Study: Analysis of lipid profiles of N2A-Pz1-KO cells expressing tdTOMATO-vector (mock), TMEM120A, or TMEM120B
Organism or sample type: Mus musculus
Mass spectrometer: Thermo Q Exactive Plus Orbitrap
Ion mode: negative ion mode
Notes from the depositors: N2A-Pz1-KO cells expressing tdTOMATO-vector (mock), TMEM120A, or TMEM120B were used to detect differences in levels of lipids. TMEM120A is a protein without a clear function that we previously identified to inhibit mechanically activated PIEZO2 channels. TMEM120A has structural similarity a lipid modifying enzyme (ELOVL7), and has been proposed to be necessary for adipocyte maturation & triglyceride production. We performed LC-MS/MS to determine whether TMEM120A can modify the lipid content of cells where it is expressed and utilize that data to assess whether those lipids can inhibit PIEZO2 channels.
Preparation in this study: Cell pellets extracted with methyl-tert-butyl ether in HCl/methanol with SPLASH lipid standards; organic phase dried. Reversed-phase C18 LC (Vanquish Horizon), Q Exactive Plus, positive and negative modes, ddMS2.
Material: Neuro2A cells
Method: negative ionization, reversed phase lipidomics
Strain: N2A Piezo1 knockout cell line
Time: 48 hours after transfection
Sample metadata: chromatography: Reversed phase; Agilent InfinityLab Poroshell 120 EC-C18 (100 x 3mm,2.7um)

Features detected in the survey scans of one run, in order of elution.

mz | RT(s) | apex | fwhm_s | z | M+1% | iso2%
925.5898 | 783 | 3.6e5 | 7 | 1 | 55 | -
1588.1131 | 783 | 2.9e5 | 4 | 1 | 97 | -
710.4772 | 783 | 2.5e5 | 9 | 1 | 48 | -
948.5834 | 783 | 2.4e5 | 14 | - | - | -
1233.7865 | 783 | 2.3e5 | 8 | 1 | 69 | -
825.5497 | 783 | 1.9e5 | 15 | - | - | -
442.3392 | 783 | 1.8e5 | 11 | - | - | -
1013.8664 | 783 | 1.7e5 | 3 | 1 | 61 | -
829.5701 | 783 | 1.6e5 | 4 | - | - | -
734.4776 | 783 | 1.6e5 | 10 | - | - | -
1537.0950 | 783 | 1.4e5 | 7 | 1 | 123 | -
1564.1146 | 783 | 1.4e5 | 5 | 1 | 98 | -
905.6027 | 783 | 1.4e5 | 7 | - | - | -
985.8355 | 783 | 1.3e5 | 7 | 1 | 68 | -
1039.8814 | 783 | 1.2e5 | 6 | - | - | -
749.5747 | 783 | 1.1e5 | 5 | - | - | -
580.5390 | 783 | 1.0e5 | 5 | - | - | -
868.6315 | 783 | 8.8e4 | 9 | - | - | -
360.2608 | 783 | 8.8e4 | 11 | - | - | -
473.2824 | 783 | 8.1e4 | 15 | - | - | -
479.0242 | 783 | 8.1e4 | 8 | - | - | -
859.5597 | 783 | 7.7e4 | 5 | - | - | -
1464.1512 | 784 | 4.6e5 | 8 | 1 | 82 | 38
895.5728 | 784 | 4.5e5 | 12 | 1 | 62 | -
899.5674 | 784 | 3.9e5 | 16 | 1 | 59 | -
429.3757 | 784 | 2.0e5 | 8 | - | - | -
1462.8813 | 784 | 1.8e5 | 7 | - | - | -
764.5046 | 784 | 1.5e5 | 16 | - | - | -
755.4875 | 784 | 1.4e5 | 9 | - | - | -
472.3861 | 784 | 1.4e5 | 6 | - | - | -
1547.1532 | 784 | 1.3e5 | 5 | - | - | -
384.3562 | 784 | 1.3e5 | 18 | - | - | -
433.2991 | 784 | 1.1e5 | 7 | - | - | -
398.3323 | 784 | 1.0e5 | 8 | - | - | -
1561.0881 | 784 | 1.0e5 | 3 | - | - | -
1489.0976 | 784 | 9.9e4 | 5 | - | - | -
819.5411 | 784 | 9.7e4 | 10 | - | - | -
835.2641 | 784 | 9.2e4 | 5 | - | - | -
760.4961 | 785 | 2.3e5 | 9 | - | - | -
687.5468 | 785 | 2.2e5 | 14 | - | - | -
